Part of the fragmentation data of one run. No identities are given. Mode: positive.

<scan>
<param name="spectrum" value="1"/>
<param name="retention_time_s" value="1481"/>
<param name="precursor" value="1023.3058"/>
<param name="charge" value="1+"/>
<mass_to_charge>964.027 905.005 994.735 1005.981 987.985 810.346 891.910 799.717 687.513</mass_to_charge>
<relInt>100 64 60 42 40 18 18 11 8</relInt>
</scan>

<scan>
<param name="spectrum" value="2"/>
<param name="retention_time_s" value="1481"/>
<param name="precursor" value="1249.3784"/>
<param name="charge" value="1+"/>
<mass_to_charge>237.080 238.081 223.065 239.076 207.068 765.144 168.051 1034.568 121.949 272.186 502.852 235.047 221.084 590.172</mass_to_charge>
<relInt>100 13 13 10 8 6 6 5 5 5 5 5 5 5</relInt>
</scan>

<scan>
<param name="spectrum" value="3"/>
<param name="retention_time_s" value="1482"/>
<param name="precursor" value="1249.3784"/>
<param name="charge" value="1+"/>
<mass_to_charge>1201.360 1200.512 1217.261 1233.373 1129.297 979.346 1199.179</mass_to_charge>
<relInt>100 24 16 7 5 5 3</relInt>
</scan>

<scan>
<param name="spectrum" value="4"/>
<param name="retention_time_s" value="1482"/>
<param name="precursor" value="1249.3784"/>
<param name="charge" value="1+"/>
<mass_to_charge>237.080 238.081 223.064 149.046 281.052 163.061 207.069 311.099 207.034 148.970 673.706 1165.198 105.957 1082.048</mass_to_charge>
<relInt>100 19 12 8 7 6 5 5 4 4 4 4 4 3</relInt>
</scan>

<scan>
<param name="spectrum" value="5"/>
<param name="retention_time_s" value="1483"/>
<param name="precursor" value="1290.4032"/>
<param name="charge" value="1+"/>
<mass_to_charge>1280.178 1274.192 1275.139 1233.368 845.667 1228.093 1255.054 1283.139 1141.610 1232.392 1273.212 1173.812 1187.214 957.584</mass_to_charge>
<relInt>100 77 73 60 49 47 46 43 42 42 42 38 37 35</relInt>
</scan>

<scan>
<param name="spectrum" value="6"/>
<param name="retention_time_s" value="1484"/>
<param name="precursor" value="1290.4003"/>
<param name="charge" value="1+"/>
<mass_to_charge>1205.543 1230.042 1273.203 1260.536 1227.626 1254.058 1021.757 955.987 1216.198 1208.941 907.845 1113.577 1248.597 401.154</mass_to_charge>
<relInt>100 44 33 32 31 30 30 30 28 25 23 23 21 21</relInt>
</scan>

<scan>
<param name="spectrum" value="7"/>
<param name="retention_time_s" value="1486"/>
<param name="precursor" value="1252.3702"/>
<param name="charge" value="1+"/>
<mass_to_charge>1203.266 1219.238 1235.170 1218.584 1131.160 1202.082 1130.250 1145.103 1234.097</mass_to_charge>
<relInt>100 57 17 16 15 12 4 4 3</relInt>
</scan>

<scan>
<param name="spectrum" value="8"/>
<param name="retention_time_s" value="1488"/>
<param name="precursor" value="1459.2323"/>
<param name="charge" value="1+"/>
<mass_to_charge>1337.119 1353.083 1352.400 1425.160 1336.490 1411.257 1443.005 1335.315 1410.548 1354.509 1263.194 1372.056 1351.456 1323.116</mass_to_charge>
<relInt>100 64 31 24 21 11 10 9 6 6 6 6 6 6</relInt>
</scan>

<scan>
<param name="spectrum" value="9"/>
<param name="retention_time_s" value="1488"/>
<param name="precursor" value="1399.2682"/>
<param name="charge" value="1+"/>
<mass_to_charge>1277.346 1276.672 1293.274 1351.025 1189.092 1263.148 1292.369 1365.300 1175.096 1275.221 1383.051 1364.591 1101.218 1367.280</mass_to_charge>
<relInt>100 73 57 34 25 23 23 23 12 11 10 9 7 7</relInt>
</scan>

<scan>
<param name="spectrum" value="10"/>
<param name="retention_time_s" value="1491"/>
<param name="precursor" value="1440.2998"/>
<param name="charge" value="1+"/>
<mass_to_charge>1353.109 1423.034 1356.254 1391.456 1383.100 1218.903 1263.247 1078.056 1286.882 1381.738 1334.413 1405.140 1287.692 1424.262</mass_to_charge>
<relInt>100 77 59 58 46 38 36 35 34 30 30 27 26 26</relInt>
</scan>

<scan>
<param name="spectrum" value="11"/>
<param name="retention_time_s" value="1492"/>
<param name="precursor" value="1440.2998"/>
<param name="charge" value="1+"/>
<mass_to_charge>1376.768 1421.867 1349.487 1354.808 1353.285 1351.973 1423.143 940.814 1290.338 1101.700 939.866 1261.110 1355.744 815.625</mass_to_charge>
<relInt>100 91 89 80 77 74 69 67 61 59 58 48 43 41</relInt>
</scan>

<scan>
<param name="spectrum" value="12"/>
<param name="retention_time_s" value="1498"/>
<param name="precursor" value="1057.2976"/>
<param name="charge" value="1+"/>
<mass_to_charge>355.078 356.065 357.094 1040.217 281.054 504.093 505.114 430.105 429.100 431.099 506.106 503.101 282.039 358.071</mass_to_charge>
<relInt>100 93 70 53 47 45 40 40 38 35 30 30 28 27</relInt>
</scan>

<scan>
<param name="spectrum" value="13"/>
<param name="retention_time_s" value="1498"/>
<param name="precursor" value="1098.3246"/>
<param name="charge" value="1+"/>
<mass_to_charge>1039.688 1088.665 1068.528 943.040 753.758 1076.001 1080.142 856.661 1080.773 1087.516 1054.189 758.480</mass_to_charge>
<relInt>100 29 23 22 21 18 15 15 7 6 5 5</relInt>
</scan>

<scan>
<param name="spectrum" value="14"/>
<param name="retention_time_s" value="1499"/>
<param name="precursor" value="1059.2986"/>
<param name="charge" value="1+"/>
<mass_to_charge>357.093 356.100 355.088 1042.197 358.068 431.086 506.104 430.105 432.091 283.036 505.132 281.060 507.071 359.095</mass_to_charge>
<relInt>100 78 72 70 61 53 46 43 41 40 39 33 30 29</relInt>
</scan>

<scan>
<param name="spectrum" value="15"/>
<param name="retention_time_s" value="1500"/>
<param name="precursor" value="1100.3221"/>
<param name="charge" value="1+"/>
<mass_to_charge>415.174 429.277 281.083 1075.866 299.084 355.039 507.444 1085.649 898.877 1014.858 1064.201 1071.747 341.087 1051.119</mass_to_charge>
<relInt>100 73 64 58 57 51 51 48 47 43 35 30 30 30</relInt>
</scan>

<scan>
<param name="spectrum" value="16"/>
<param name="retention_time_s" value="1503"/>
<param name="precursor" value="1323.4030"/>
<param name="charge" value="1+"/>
<mass_to_charge>237.080 238.081 223.065 239.076 207.070 163.061 225.044 149.046 311.103</mass_to_charge>
<relInt>100 19 11 9 6 5 5 4 4</relInt>
</scan>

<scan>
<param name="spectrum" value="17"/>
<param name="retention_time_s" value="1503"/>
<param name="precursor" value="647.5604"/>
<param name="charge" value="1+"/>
<mass_to_charge>647.556 441.293 347.178 591.398 341.306 385.229 147.118 403.240 189.163 291.114 238.209 97.102 344.327 390.969</mass_to_charge>
<relInt>100 13 6 4 2 2 1 1 1 1 1 1 1 1</relInt>
</scan>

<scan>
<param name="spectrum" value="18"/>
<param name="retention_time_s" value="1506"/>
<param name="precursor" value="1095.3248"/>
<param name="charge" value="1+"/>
<mass_to_charge>1079.099 1086.723 1039.631 1051.584 998.121 1079.966 1007.016 1070.540 1074.858 1087.514 1063.935</mass_to_charge>
<relInt>100 56 47 33 26 23 23 22 21 15 9</relInt>
</scan>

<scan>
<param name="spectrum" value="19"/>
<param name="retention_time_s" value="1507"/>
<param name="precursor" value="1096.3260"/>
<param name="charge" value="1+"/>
<mass_to_charge>536.524 1076.847 1082.320 1075.846 1078.596 737.361 1064.790 1050.674 1052.719 595.528 1090.545 747.785 1066.872 734.891</mass_to_charge>
<relInt>100 80 77 75 63 38 34 33 32 26 18 13 13 9</relInt>
</scan>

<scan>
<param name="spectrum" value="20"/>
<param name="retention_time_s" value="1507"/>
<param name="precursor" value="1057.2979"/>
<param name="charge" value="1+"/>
<mass_to_charge>355.113 356.053 357.124 281.034 429.162 504.095 1040.330 431.167 503.120 505.106 430.114 282.118 506.191 358.141</mass_to_charge>
<relInt>100 83 75 62 58 51 45 45 39 37 33 28 24 23</relInt>
</scan>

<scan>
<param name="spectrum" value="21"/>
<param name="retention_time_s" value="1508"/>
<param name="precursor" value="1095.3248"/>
<mass_to_charge>1075.786 1076.696 1037.542 1010.516 1078.253 983.847 1075.029 963.773 1060.867 643.457 1048.705 911.454 1078.934 1013.678</mass_to_charge>
<relInt>100 88 68 44 41 38 36 28 27 23 23 18 15 13</relInt>
</scan>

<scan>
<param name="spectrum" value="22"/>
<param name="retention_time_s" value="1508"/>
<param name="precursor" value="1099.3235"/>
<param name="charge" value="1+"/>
<mass_to_charge>904.021 1057.625 251.159 1040.039 1075.032 1075.803 252.136 842.491 916.901 731.387 1077.066 857.313 1063.863 1041.016</mass_to_charge>
<relInt>100 78 68 65 60 49 45 42 41 38 37 35 31 30</relInt>
</scan>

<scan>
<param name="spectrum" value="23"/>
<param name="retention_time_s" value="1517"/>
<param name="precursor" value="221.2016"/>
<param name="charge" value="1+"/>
<mass_to_charge>203.131 204.146 175.196 162.082 161.120 193.214 179.180 59.023 165.152 173.134 147.096 208.957 159.120</mass_to_charge>
<relInt>100 53 38 34 30 26 23 9 9 9 6 5 5</relInt>
</scan>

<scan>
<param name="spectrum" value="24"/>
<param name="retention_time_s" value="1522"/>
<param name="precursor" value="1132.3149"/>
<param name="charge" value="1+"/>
<mass_to_charge>431.162 355.078 429.106 357.097 430.104 1115.282 356.119 432.128 281.038 505.146 343.164 433.164 341.065 359.080</mass_to_charge>
<relInt>100 84 74 74 64 60 55 35 33 30 28 26 23 20</relInt>
</scan>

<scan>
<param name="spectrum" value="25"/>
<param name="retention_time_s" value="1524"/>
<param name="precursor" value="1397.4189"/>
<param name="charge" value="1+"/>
<mass_to_charge>237.080 238.081 223.064 311.099 239.074 760.204 243.969 1264.621 689.216 310.316 192.830 981.698 376.323 576.327</mass_to_charge>
<relInt>100 18 14 7 5 5 5 5 5 4 4 4 4 4</relInt>
</scan>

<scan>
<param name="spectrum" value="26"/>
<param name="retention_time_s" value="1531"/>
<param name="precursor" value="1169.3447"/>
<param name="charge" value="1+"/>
<mass_to_charge>1110.869 1130.600 1134.892 1113.940 734.555 1148.422 1119.504 1118.709 1025.724 1138.021 883.815 1114.839 1096.024 1126.687</mass_to_charge>
<relInt>100 85 80 76 72 68 63 52 41 36 36 33 27 21</relInt>
</scan>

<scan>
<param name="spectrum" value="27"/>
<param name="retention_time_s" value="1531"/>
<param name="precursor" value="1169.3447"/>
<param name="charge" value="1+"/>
<mass_to_charge>1151.816 1113.768 1150.484 1134.752 1153.026 1108.690 371.152 1136.686 702.525 849.521 1114.542 1133.854 1131.409</mass_to_charge>
<relInt>100 60 41 40 29 24 16 15 15 13 13 13 5</relInt>
</scan>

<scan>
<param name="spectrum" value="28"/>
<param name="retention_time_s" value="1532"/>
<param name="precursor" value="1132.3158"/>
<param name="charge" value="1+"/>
<mass_to_charge>431.163 355.079 357.158 429.169 430.118 356.157 1115.487 505.207 432.145 283.011 433.182 266.988 359.122 358.142</mass_to_charge>
<relInt>100 73 61 60 52 51 43 42 35 25 22 22 22 21</relInt>
</scan>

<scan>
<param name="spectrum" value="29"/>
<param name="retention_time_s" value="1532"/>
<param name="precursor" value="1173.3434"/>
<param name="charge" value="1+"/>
<mass_to_charge>802.178 1114.619 825.732 992.251 283.132 1019.273 1156.105 1115.966 945.945 1023.600 1144.630 1127.874 866.242 822.843</mass_to_charge>
<relInt>100 92 76 73 64 57 57 49 41 36 30 29 26 22</relInt>
</scan>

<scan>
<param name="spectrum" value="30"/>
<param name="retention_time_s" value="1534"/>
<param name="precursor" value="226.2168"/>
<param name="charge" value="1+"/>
<mass_to_charge>100.128 166.067 86.123 167.141 141.106 208.132 168.213 150.110 140.145 209.214 123.104 184.163 180.076 142.157</mass_to_charge>
<relInt>100 85 77 68 53 22 21 10 10 9 7 7 5 4</relInt>
</scan>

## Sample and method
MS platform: LTQ Velos ETD
Method: lipidomics LC-MS/MS positive mode
Run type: pooled QC
Dataset: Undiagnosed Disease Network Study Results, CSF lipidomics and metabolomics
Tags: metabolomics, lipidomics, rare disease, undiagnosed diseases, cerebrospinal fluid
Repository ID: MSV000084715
